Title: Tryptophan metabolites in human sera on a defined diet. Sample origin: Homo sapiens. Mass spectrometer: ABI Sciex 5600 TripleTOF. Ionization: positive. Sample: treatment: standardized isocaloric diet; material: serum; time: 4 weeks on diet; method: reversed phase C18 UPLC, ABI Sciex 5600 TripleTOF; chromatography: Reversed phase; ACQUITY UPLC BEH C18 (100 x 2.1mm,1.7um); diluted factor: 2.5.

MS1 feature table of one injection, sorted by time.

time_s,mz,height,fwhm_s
1129,387.308,1.5e2,28
1129,350.839,1.4e2,7
1129,277.245,1.3e2,34
1129,461.383,1.3e2,7
1129,458.407,1.2e2,14
1129,409.312,1.0e2,11
1129,197.173,1.0e2,11
1129,359.338,9.9e1,30
1129,301.180,7.2e1,16
1129,306.195,7.1e1,23
1129,424.332,6.5e1,18
1132,351.329,2.2e2,11
1132,167.087,1.2e2,51
1132,236.190,1.1e2,14
1132,297.311,1.0e2,14
1132,445.420,9.6e1,16
1132,393.254,9.2e1,34
1132,178.178,5.6e1,62
1132,111.127,5.3e1,30
1132,123.066,4.6e1,23
1132,237.249,3.6e1,21
1134,443.389,1.1e2,21
1134,435.402,1.0e2,18
1134,355.153,7.6e1,23
1134,420.368,6.9e1,18
1136,393.341,1.3e2,9
1136,229.167,6.1e1,48
1136,295.186,5.9e1,53
1136,215.149,5.0e1,44
1136,138.141,4.0e1,18
1139,262.283,7.4e2,18
1139,319.231,7.2e2,9
1139,431.439,6.1e2,32
1139,429.425,5.8e2,28
1139,409.804,4.5e2,18
1139,430.430,4.2e2,25
1139,371.307,3.5e2,23
1139,403.827,3.5e2,21
1139,303.253,3.3e2,23
1139,391.825,3.2e2,32
1139,445.372,3.2e2,12
1139,386.808,3.1e2,34
1139,307.277,3.1e2,14
1139,350.337,2.7e2,28
1139,327.237,2.6e2,14
1139,411.315,2.5e2,11
1139,349.224,2.4e2,12
1139,305.191,2.4e2,46
1139,424.828,2.3e2,28
1139,428.345,2.2e2,7
1139,449.419,2.0e2,12
1139,321.247,2.0e2,25
1139,313.180,2.0e2,16
1139,407.799,1.9e2,21
1139,396.375,1.9e2,14
1139,317.262,1.9e2,18
1139,279.300,1.9e2,9
1139,195.122,1.8e2,37
1139,299.328,1.7e2,28
1139,372.297,1.6e2,14
1139,381.291,1.4e2,21
1139,341.307,1.4e2,21
1139,383.336,1.3e2,25
1139,270.310,1.3e2,16
1139,273.199,1.2e2,21
1139,314.787,1.1e2,16
1139,313.310,1.1e2,14
1139,437.338,1.1e2,23
1139,275.195,1.1e2,39
1139,331.249,1.0e2,18
1139,422.815,9.9e1,18
1139,297.277,9.2e1,41
1139,199.116,8.7e1,30
1139,405.423,7.6e1,16
1139,389.300,7.4e1,28
1139,153.142,5.8e1,39
1139,143.120,5.1e1,18
1141,367.351,1.0e2,18
1141,125.106,8.4e1,18
1141,188.073,6.9e1,57
1145,209.176,6.9e2,14
1145,211.192,5.4e2,14
1145,250.205,5.2e2,14
1145,244.218,5.1e2,9
1145,351.325,5.1e2,21
1145,173.150,5.0e2,11
1145,191.163,4.9e2,11
1145,208.192,4.7e2,9
1145,221.198,3.9e2,11
1145,193.179,3.8e2,9
1145,296.329,3.7e2,14
1145,266.202,3.2e2,16
1145,362.347,2.8e2,9
1145,198.206,2.6e2,16
1145,163.163,2.0e2,18
1145,175.165,2.0e2,18
1145,406.342,2.0e2,9
1145,403.823,1.8e2,28
1145,314.284,1.5e2,16
1145,185.096,1.2e2,23
1145,371.805,1.2e2,11
1145,397.802,9.4e1,21
1145,147.130,8.1e1,18
1145,149.146,8.0e1,14
1145,207.158,5.4e1,16
1145,133.113,4.6e1,23
1145,111.090,4.4e1,18
1148,379.290,4.2e2,28
1148,362.312,3.8e2,18
1148,423.820,2.8e2,23
1148,380.289,2.4e2,18
1148,114.101,2.4e2,85
1148,424.327,2.3e2,18
1148,410.813,2.2e2,21
1148,256.292,1.9e2,23
1148,385.327,1.8e2,11
1148,363.314,1.6e2,16
1148,425.330,1.4e2,16
1148,192.168,1.2e2,9
1148,436.830,1.1e2,14
1148,345.249,8.9e1,16
1148,171.118,7.0e1,32
1148,151.163,6.6e1,9
1148,81.076,6.3e1,21
1148,107.095,6.3e1,32
1148,451.429,4.5e1,18
1148,105.078,3.6e1,14
1150,378.287,1.4e2,23
1150,236.195,1.3e2,44
1150,144.010,7.6e1,30
1150,119.097,5.7e1,37
1150,361.316,4.9e1,14
1150,123.127,4.8e1,11
1152,364.305,7.7e1,14
1152,187.080,7.1e1,25
1155,377.786,1.6e2,25
1155,97.962,9.3e1,23
1155,123.107,7.0e1,18
1155,137.976,5.2e1,28
1155,169.103,4.3e1,25
1155,113.045,4.0e1,18
1164,223.121,2.6e1,21
1166,335.165,3.8e2,16
1166,116.986,2.4e2,41
1166,205.108,2.0e2,14
1166,341.134,1.8e2,46
1166,173.096,1.5e2,51
1166,283.312,1.0e2,9
1166,234.117,9.3e1,34
1166,270.309,8.1e1,9
1166,201.095,7.8e1,23
1166,103.964,7.5e1,108
1166,371.144,7.1e1,12
1166,367.342,6.8e1,23
1166,192.960,6.3e1,14
1166,117.969,6.1e1,23
1166,144.079,5.1e1,37
1166,105.962,4.5e1,21
1166,128.083,4.5e1,14
1166,195.143,3.3e1,21
1168,132.015,2.7e2,21
1168,172.995,9.9e1,18
1168,355.150,6.7e1,18
1168,155.018,5.8e1,39
1168,95.959,3.9e1,14
1168,113.117,3.4e1,14
1173,112.085,3.1e1,14
1175,184.902,7.7e1,21
1175,168.121,4.9e1,16
1175,158.169,3.6e1,14
1178,53.942,2.8e1,14
1182,265.892,4.9e1,18
1182,201.909,3.5e1,28
1189,283.312,1.1e2,14
1189,154.982,1.1e2,18
1189,99.956,1.1e2,14
1191,225.982,1.2e2,16
1191,96.670,4.8e1,16
1194,205.109,2.9e2,9
1194,111.974,2.2e2,12
1194,223.932,1.4e2,14
1194,270.310,1.4e2,14
